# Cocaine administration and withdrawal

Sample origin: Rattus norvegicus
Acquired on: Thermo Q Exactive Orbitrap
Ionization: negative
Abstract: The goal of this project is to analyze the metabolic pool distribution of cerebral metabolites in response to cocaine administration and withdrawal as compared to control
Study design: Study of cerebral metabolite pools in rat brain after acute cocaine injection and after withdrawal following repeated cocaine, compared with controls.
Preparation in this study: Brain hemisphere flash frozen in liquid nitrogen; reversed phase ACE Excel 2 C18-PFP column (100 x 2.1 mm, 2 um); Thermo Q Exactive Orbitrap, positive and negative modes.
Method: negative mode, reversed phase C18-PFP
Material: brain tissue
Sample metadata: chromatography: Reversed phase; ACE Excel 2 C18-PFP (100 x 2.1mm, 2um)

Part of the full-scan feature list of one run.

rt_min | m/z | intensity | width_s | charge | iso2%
5.38 | 558.9 | 3.8e6 | 2 | 1 | -
5.38 | 582.8 | 2.5e6 | 2 | - | -
5.38 | 339.3 | 3.3e5 | 2 | 1 | 16
5.38 | 581.7 | 2.9e5 | 1 | - | -
5.38 | 348.8 | 1.4e5 | 2 | - | -
5.38 | 876.8 | 8.3e4 | 2 | - | -
5.38 | 785.8 | 5.6e4 | 2 | - | -
5.38 | 635.9 | 4.5e4 | 2 | - | -
5.39 | 557.9 | 5.5e5 | 2 | - | -
5.39 | 324.8 | 4.0e5 | 2 | - | -
5.39 | 638.4 | 1.8e5 | 2 | 1 | -
5.39 | 649.6 | 4.9e4 | 3 | - | -
5.39 | 926.3 | 4.6e4 | 3 | 1 | -
5.39 | 377.0 | 3.9e4 | 2 | - | -
5.40 | 546.9 | 3.3e5 | 1 | 1 | -
5.40 | 291.3 | 1.3e5 | 2 | 1 | -
5.40 | 887.4 | 5.9e4 | 3 | - | -
5.40 | 496.4 | 3.9e4 | 2 | - | -
5.40 | 267.3 | 6.6e6 | 1 | 1 | 2
5.40 | 608.9 | 1.5e5 | 1 | 1 | -
5.40 | 621.4 | 9.3e4 | 3 | 1 | -
5.40 | 535.0 | 7.1e4 | 4 | - | -
5.40 | 610.2 | 5.8e4 | 3 | - | -
5.40 | 598.4 | 5.7e4 | 2 | - | -
5.40 | 313.0 | 4.1e4 | 3 | - | -
5.41 | 329.3 | 1.5e7 | 1 | 1 | -
5.41 | 659.7 | 1.6e5 | 2 | 1 | -
5.41 | 221.2 | 8.2e4 | 2 | - | -
5.41 | 413.0 | 5.7e4 | 1 | - | -
5.42 | 522.2 | 9.7e5 | 2 | 1 | 5
5.42 | 351.2 | 2.3e5 | 3 | 1 | -
5.42 | 544.3 | 1.1e5 | 2 | 1 | -
5.42 | 286.5 | 9.3e4 | 1 | - | -
5.42 | 889.1 | 7.0e4 | 3 | - | -
5.42 | 874.3 | 5.4e4 | 2 | - | -
5.42 | 634.5 | 5.0e4 | 4 | - | -
5.42 | 810.5 | 4.3e4 | 5 | - | -
5.43 | 305.3 | 1.1e7 | 2 | 1 | 2
5.43 | 610.7 | 1.3e5 | 2 | - | -
5.43 | 858.5 | 8.3e4 | 2 | - | -
